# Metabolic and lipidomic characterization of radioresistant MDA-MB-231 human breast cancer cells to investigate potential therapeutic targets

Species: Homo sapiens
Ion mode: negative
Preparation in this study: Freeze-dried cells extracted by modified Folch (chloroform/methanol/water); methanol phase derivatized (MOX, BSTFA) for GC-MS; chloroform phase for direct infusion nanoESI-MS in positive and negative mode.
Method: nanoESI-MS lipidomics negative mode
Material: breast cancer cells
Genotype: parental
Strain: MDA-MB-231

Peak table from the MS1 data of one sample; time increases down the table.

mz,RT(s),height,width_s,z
1085.3,34,1.6e3,3,-
843.5,34,1.3e3,2,-
618.0,34,3.8e3,10,-
576.5,34,3.6e3,3,-
783.5,34,3.4e3,10,-
620.6,34,2.3e3,2,-
781.9,34,1.9e3,8,-
870.6,34,1.6e3,1,-
1051.5,34,1.4e3,2,-
772.3,34,1.3e3,1,-
1056.8,34,1.2e3,1,-
757.5,35,3.6e3,8,-
1064.0,35,3.6e3,12,-
591.2,35,3.3e3,9,-
1087.6,35,2.5e3,2,-
812.5,35,2.4e3,5,-
1096.7,35,2.4e3,2,-
1028.6,35,2.0e3,4,-
649.1,35,1.9e3,3,-
634.7,35,1.8e3,2,-
773.9,35,1.8e3,1,-
667.1,35,1.8e3,3,-
839.8,35,1.5e3,1,-
629.7,35,1.3e3,1,-
510.4,35,4.1e3,11,-
789.9,35,3.7e3,2,-
1089.5,35,2.7e3,4,-
820.5,35,2.5e3,3,-
837.6,35,2.5e3,3,-
792.5,35,2.3e3,3,1
659.0,35,2.2e3,2,-
548.3,35,1.6e3,2,-
743.6,35,1.4e3,1,-
674.6,35,1.4e3,1,-
625.4,35,1.3e3,1,-
1054.3,35,1.3e3,1,-
775.6,35,3.2e3,6,-
1063.9,35,3.1e3,11,-
719.6,35,3.0e3,4,-
621.2,35,2.3e3,2,-
639.1,35,2.3e3,3,-
646.4,35,2.1e3,2,-
723.5,35,1.8e3,2,-
744.7,35,1.7e3,2,-
1057.5,35,1.7e3,1,1
987.5,35,1.6e3,2,-
833.4,35,3.9e3,12,-
631.0,35,3.6e3,13,-
1067.9,35,2.9e3,9,1
812.1,35,2.0e3,2,1
778.5,35,1.9e3,3,-
848.4,35,1.8e3,3,-
771.5,35,1.8e3,3,-
603.0,35,1.5e3,1,-
1074.5,35,1.5e3,1,-
983.5,35,1.4e3,1,-
576.1,35,4.2e3,5,-
557.4,35,3.3e3,4,-
577.2,35,2.7e3,8,-
1042.4,35,2.7e3,6,-
622.3,35,2.3e3,8,-
1089.0,35,2.3e3,5,-
1044.2,35,2.3e3,2,-
551.5,35,2.3e3,3,-
636.8,35,2.2e3,12,-
816.2,35,2.2e3,1,-
1091.7,35,2.1e3,3,-
1035.9,35,2.0e3,1,1
845.9,35,1.9e3,2,-
637.8,35,1.9e3,5,-
852.4,35,1.7e3,1,-
667.2,35,1.4e3,3,-
599.9,35,3.2e3,4,-
1065.9,35,3.1e3,1,-
618.8,35,2.6e3,6,-
857.6,35,2.5e3,3,-
1086.3,35,2.4e3,2,-
483.3,35,2.1e3,4,-
484.2,35,2.0e3,3,-
720.6,35,1.8e3,3,-
1113.8,35,1.7e3,2,-
574.1,35,1.6e3,1,-
1034.5,35,1.4e3,4,-
625.1,35,1.4e3,1,-
1112.7,35,1.4e3,1,-
843.0,35,1.4e3,1,-
554.2,35,1.4e3,1,-
604.4,35,1.3e3,1,-
626.2,35,3.2e3,7,-
722.5,35,2.9e3,3,-
617.6,35,2.3e3,5,-
812.6,35,2.2e3,3,-
647.1,35,1.9e3,2,-
1088.8,35,1.8e3,2,-
1095.9,35,1.6e3,1,-
557.1,35,4.2e3,11,-
1067.5,35,3.1e3,7,-
1012.5,35,2.8e3,2,-
579.3,35,2.7e3,1,-
1062.7,35,2.4e3,5,-
890.6,35,2.3e3,7,1
749.7,35,2.3e3,1,-
1037.4,35,2.1e3,3,-
1084.6,35,2.1e3,2,1
842.5,35,1.9e3,3,-
872.4,35,1.8e3,5,-
649.2,35,1.7e3,3,-
731.9,35,1.6e3,2,-
656.2,35,1.6e3,2,-
1026.5,35,1.6e3,4,-
1096.2,35,1.4e3,1,-
551.1,36,3.7e3,2,-
591.1,36,3.1e3,4,-
1014.5,36,3.1e3,12,-
776.5,36,3.1e3,8,1
1088.4,36,2.8e3,2,-
832.8,36,2.6e3,2,-
666.3,36,2.2e3,2,-
1014.0,36,2.1e3,2,-
1060.0,36,2.0e3,2,-
623.6,36,1.8e3,1,-
1046.7,36,1.7e3,1,-
648.4,36,1.7e3,1,-
845.1,36,1.5e3,1,-
658.5,36,1.4e3,1,-
836.7,36,4.2e3,1,1
1064.7,36,3.6e3,13,-
833.9,36,3.3e3,1,-
632.9,36,3.2e3,10,-
642.1,36,2.8e3,7,-
844.6,36,2.6e3,2,-
845.4,36,2.5e3,5,-
507.9,36,2.3e3,3,-
804.8,36,2.1e3,2,-
873.7,36,2.1e3,2,-
817.2,36,2.0e3,2,-
1089.8,36,2.0e3,3,-
802.4,36,1.7e3,2,-
1035.1,36,1.6e3,1,-
1015.9,36,1.4e3,1,-
613.8,36,4.0e3,12,-
613.6,36,3.7e3,4,-
766.5,36,3.6e3,3,-
764.5,36,2.5e3,4,-
642.7,36,1.7e3,2,-
602.2,36,1.7e3,3,-
604.1,36,1.6e3,1,-
813.5,36,1.6e3,2,-
733.2,36,1.6e3,1,-
829.4,36,1.5e3,1,-
573.0,36,1.4e3,2,-
791.7,36,2.5e3,1,-
648.3,36,2.3e3,7,-
834.5,36,3.7e3,12,-
581.0,36,3.6e3,10,-
624.1,36,2.8e3,9,-
1042.4,36,2.7e3,11,-
1013.6,36,2.6e3,5,-
624.5,36,2.5e3,1,-
744.6,36,2.5e3,10,-
795.6,36,1.9e3,2,-
638.9,36,1.8e3,1,-
524.1,36,1.7e3,3,-
1010.3,36,1.5e3,1,-
1030.8,36,1.5e3,1,-
1048.6,36,1.3e3,1,-
607.7,36,4.2e3,7,-
1067.5,36,3.0e3,7,-
639.6,36,3.0e3,2,-
621.9,36,2.1e3,8,-
869.7,36,2.1e3,1,-
814.5,36,2.0e3,5,-
767.5,36,1.8e3,3,-
637.2,36,1.8e3,4,-
865.7,36,1.7e3,2,-
523.3,36,1.6e3,1,-
541.2,36,1.4e3,1,-
654.2,36,1.2e3,1,-
576.0,36,4.1e3,4,-
783.9,36,4.0e3,17,-
634.1,36,3.9e3,3,-
510.3,36,3.7e3,7,-
809.8,36,3.4e3,7,-
579.0,36,3.3e3,6,-
615.4,36,3.1e3,5,-
883.6,36,2.7e3,6,-
601.2,36,2.5e3,1,-
533.7,36,2.4e3,2,-
620.2,36,2.2e3,6,-
1069.5,36,2.1e3,8,-
638.2,36,2.0e3,2,-
556.2,36,2.0e3,1,-
629.5,36,1.8e3,1,-
1028.3,36,1.4e3,1,-
588.3,36,4.1e3,5,-
861.6,36,3.6e3,6,-
577.4,36,3.4e3,9,-
791.4,36,3.1e3,6,-
820.3,36,2.2e3,1,-
506.9,36,2.1e3,5,-
913.6,36,1.8e3,1,-
621.1,36,1.8e3,2,-
742.4,36,1.7e3,2,-
656.8,36,1.6e3,1,-
812.4,37,3.0e3,9,-
750.6,37,2.9e3,3,1
746.5,37,2.7e3,6,-
549.4,37,2.6e3,4,-
630.4,37,2.4e3,6,-
842.6,37,2.2e3,1,-
551.8,37,2.1e3,2,-
570.3,37,2.0e3,6,-
1081.8,37,1.9e3,2,-
817.4,37,1.8e3,2,-
733.4,37,1.8e3,3,-
1058.6,37,1.8e3,1,-
1071.9,37,1.6e3,1,-
604.1,37,1.6e3,1,-
1109.1,37,1.4e3,1,-
555.2,37,1.3e3,2,-
508.7,37,3.7e3,3,-
617.0,37,3.4e3,5,-
508.3,37,3.1e3,5,-
1014.7,37,2.7e3,4,1
1038.8,37,2.7e3,3,-
722.6,37,2.7e3,4,1
636.1,37,2.4e3,3,-
1035.6,37,2.4e3,3,1
643.2,37,2.1e3,2,-
507.4,37,2.0e3,2,-
1056.4,37,2.0e3,3,-
793.4,37,1.9e3,2,-
1095.7,37,1.9e3,2,1
864.3,37,1.8e3,2,-
677.0,37,1.8e3,1,-
484.2,37,1.7e3,2,-
1032.3,37,1.6e3,3,-
482.9,37,1.5e3,2,-
1034.9,37,1.3e3,1,-
588.9,37,4.0e3,8,-
567.7,37,3.5e3,3,-
576.4,37,3.3e3,2,-
1039.5,37,3.3e3,10,-
819.6,37,3.0e3,1,-
548.8,37,2.6e3,1,-
986.5,37,2.5e3,2,-
745.6,37,2.5e3,4,-
838.6,37,2.5e3,3,-
599.4,37,2.3e3,7,-
1036.6,37,2.2e3,2,-
635.0,37,2.2e3,2,-
872.6,37,1.8e3,3,-
646.3,37,1.7e3,1,-
879.4,37,1.6e3,1,-
782.7,37,1.5e3,3,-
1094.6,37,1.5e3,3,-
626.2,37,3.3e3,8,1
631.4,37,2.8e3,2,-
590.9,37,2.7e3,1,-
553.1,37,2.4e3,6,-
1041.0,37,2.2e3,2,-
1085.7,37,2.0e3,4,-
656.0,37,1.9e3,3,-
658.2,37,1.8e3,2,-
794.4,37,1.6e3,2,-
1092.7,37,1.4e3,2,-
1081.1,37,1.3e3,1,-
1076.7,37,1.3e3,1,-
1065.1,37,3.5e3,11,-
1041.7,37,3.1e3,24,1
624.1,37,3.1e3,6,-
581.7,37,2.6e3,4,-
859.6,37,2.4e3,6,1
644.1,37,2.2e3,6,-
638.1,37,2.2e3,6,-
693.5,37,2.0e3,1,-
1056.8,37,1.9e3,1,-
639.2,37,1.8e3,1,-
985.5,37,1.6e3,1,-
716.4,37,1.5e3,2,-
762.5,37,4.1e3,5,1
632.3,37,3.5e3,9,-
1043.5,37,2.4e3,11,1
1055.3,37,2.4e3,1,-
888.9,37,2.2e3,1,-
859.8,37,2.2e3,1,1
791.6,37,2.1e3,1,-
1090.5,37,2.1e3,2,1
648.8,37,2.0e3,1,-
812.2,37,2.0e3,2,-
1045.0,37,2.0e3,2,1
1091.4,37,1.9e3,1,-
732.4,37,1.8e3,2,-
751.7,37,1.6e3,2,-
647.9,37,1.5e3,2,-
647.3,37,1.5e3,1,-
580.6,37,3.4e3,3,-
816.6,37,2.7e3,2,-
732.1,37,2.5e3,3,-
602.0,37,2.4e3,3,-
1114.7,37,2.2e3,2,-
778.5,37,2.2e3,4,-
1011.8,37,1.9e3,2,-
909.7,37,1.9e3,3,-
654.9,37,1.8e3,4,-
802.5,37,1.7e3,1,-
861.6,37,3.8e3,6,-
1060.6,37,2.7e3,9,-
820.5,37,2.6e3,5,1
857.5,37,2.5e3,6,-
913.6,37,2.2e3,6,-
601.1,37,2.2e3,8,-
598.6,37,2.1e3,4,-
874.6,37,2.0e3,2,-
1086.1,37,1.9e3,1,-
763.0,37,1.5e3,2,-
1071.0,37,1.5e3,1,-
533.2,38,3.0e3,11,-
884.5,38,1.8e3,3,-
1084.8,38,1.8e3,2,-
1030.7,38,1.8e3,1,-
884.6,38,1.8e3,6,-
694.6,38,1.6e3,1,-
657.7,38,1.5e3,1,-
866.3,38,1.4e3,1,-
551.0,38,3.8e3,4,-
1040.6,38,3.7e3,5,1
593.5,38,3.2e3,1,-
806.3,38,2.9e3,5,-
814.7,38,2.1e3,3,-
661.1,38,1.4e3,1,-
660.1,38,1.4e3,1,-
836.7,38,4.1e3,1,1
1038.5,38,3.1e3,7,-
732.6,38,2.4e3,5,-
575.5,38,2.4e3,2,-
857.7,38,2.3e3,2,-
1088.3,38,2.0e3,2,-
1029.5,38,1.7e3,2,-
829.9,38,1.4e3,3,-
650.3,38,1.3e3,1,-
831.7,38,3.1e3,15,-
512.2,38,3.1e3,8,-
776.6,38,3.0e3,5,-
1063.0,38,3.0e3,11,1
512.1,38,2.9e3,8,-
1040.0,38,2.9e3,5,-
889.3,38,2.8e3,1,-
615.0,38,2.7e3,7,-
533.4,38,2.7e3,3,-
654.4,38,2.3e3,1,-
842.3,38,2.1e3,3,-
642.6,38,2.1e3,1,-
1037.1,38,2.0e3,2,-
571.1,38,1.9e3,2,-
1060.8,38,1.9e3,3,-
849.7,38,1.8e3,4,-
619.3,38,1.8e3,1,-
1045.2,38,1.5e3,2,-
540.5,38,2.8e3,1,-
1061.2,38,2.5e3,1,-
1086.2,38,2.0e3,3,-
548.8,38,2.0e3,1,-
986.6,38,1.6e3,1,-
658.9,38,1.3e3,1,-
831.0,38,2.4e3,7,-
1061.7,38,2.2e3,4,-
763.4,38,2.2e3,3,-
871.6,38,1.6e3,3,-
1077.3,38,1.5e3,1,-
680.5,38,1.4e3,1,-
613.0,38,4.1e3,8,-
640.0,38,3.2e3,5,-
641.2,38,2.6e3,9,-
911.6,38,2.3e3,3,-
524.3,38,1.7e3,2,-
604.5,38,1.6e3,1,-
1056.0,38,1.5e3,1,-
626.6,38,1.4e3,1,-
596.7,38,4.1e3,3,-
834.7,38,4.0e3,4,-
762.6,38,3.4e3,4,1
549.1,38,2.9e3,10,-
750.5,38,2.9e3,7,-
749.5,38,2.8e3,7,-
554.3,38,2.3e3,3,-
794.4,38,2.1e3,8,-
840.6,38,2.1e3,3,1
1062.4,38,2.1e3,2,-
835.0,38,2.0e3,1,-
621.1,38,1.9e3,4,-
1059.3,38,1.9e3,7,-
813.3,38,1.8e3,4,-
781.7,38,1.8e3,4,-
1031.0,38,1.7e3,2,1
627.4,38,1.6e3,3,-
522.3,38,1.5e3,2,-
792.6,39,4.2e3,2,-
615.4,39,3.7e3,4,-
589.8,39,3.7e3,3,-
